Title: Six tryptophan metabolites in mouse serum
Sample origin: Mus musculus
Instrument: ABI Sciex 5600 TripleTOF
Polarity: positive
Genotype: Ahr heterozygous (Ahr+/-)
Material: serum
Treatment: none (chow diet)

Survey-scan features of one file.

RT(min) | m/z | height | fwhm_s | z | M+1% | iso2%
4.71 | 153.0907 | 6.7e2 | 10 | - | - | -
4.71 | 171.1006 | 2.7e2 | 10 | - | - | -
4.71 | 116.0701 | 9.5e1 | 31 | - | - | -
4.71 | 275.1120 | 6.1e1 | 21 | - | - | -
4.75 | 173.0800 | 1.6e3 | 10 | - | - | -
4.75 | 231.1199 | 7.1e2 | 8 | - | - | -
4.75 | 384.3101 | 2.4e2 | 26 | - | - | -
4.75 | 478.1888 | 1.4e2 | 13 | - | - | -
4.75 | 145.9288 | 9.9e1 | 21 | - | - | -
4.75 | 98.9606 | 7.9e1 | 23 | - | - | -
4.75 | 84.9591 | 7.1e1 | 18 | - | - | -
4.79 | 390.1880 | 1.0e3 | 16 | - | - | -
4.79 | 167.0698 | 6.9e2 | 16 | - | - | -
4.79 | 287.1109 | 5.1e2 | 8 | - | - | -
4.79 | 185.0806 | 2.7e2 | 49 | - | - | -
4.79 | 501.2671 | 1.8e2 | 23 | - | - | -
4.79 | 361.2362 | 1.4e2 | 34 | - | - | -
4.79 | 259.1131 | 1.3e2 | 18 | - | - | -
4.79 | 115.9626 | 6.3e1 | 18 | - | - | -
4.84 | 385.6104 | 2.2e2 | 23 | - | - | -
4.84 | 60.0441 | 8.6e1 | 98 | - | - | -
4.88 | 197.1269 | 3.2e2 | 13 | - | - | -
4.88 | 122.9632 | 3.1e2 | 98 | - | - | -
4.92 | 55.0072 | 2.0e2 | 28 | - | - | -
4.92 | 527.2823 | 1.8e2 | 23 | - | - | -
4.97 | 125.0595 | 1.2e3 | 16 | - | - | -
4.97 | 137.0958 | 2.0e2 | 18 | - | - | -
4.97 | 263.1412 | 1.2e2 | 10 | - | - | -
5.01 | 227.0892 | 1.8e3 | 13 | - | - | -
5.01 | 213.1109 | 1.1e3 | 13 | 1 | 16 | -
5.01 | 177.0905 | 5.2e2 | 10 | - | - | -
5.01 | 195.1011 | 4.4e2 | 10 | - | - | -
5.01 | 377.9313 | 3.2e2 | 23 | - | - | -
5.05 | 574.1255 | 1.0e3 | 8 | - | - | -
5.05 | 427.0947 | 8.3e2 | 8 | - | - | -
5.05 | 243.1208 | 7.9e2 | 16 | - | - | -
5.05 | 308.9633 | 7.4e2 | 21 | 1 | 25 | -
5.05 | 287.5675 | 6.6e2 | 8 | - | - | -
5.05 | 492.9711 | 5.9e2 | 18 | - | - | -
5.05 | 247.0854 | 2.7e2 | 21 | - | - | -
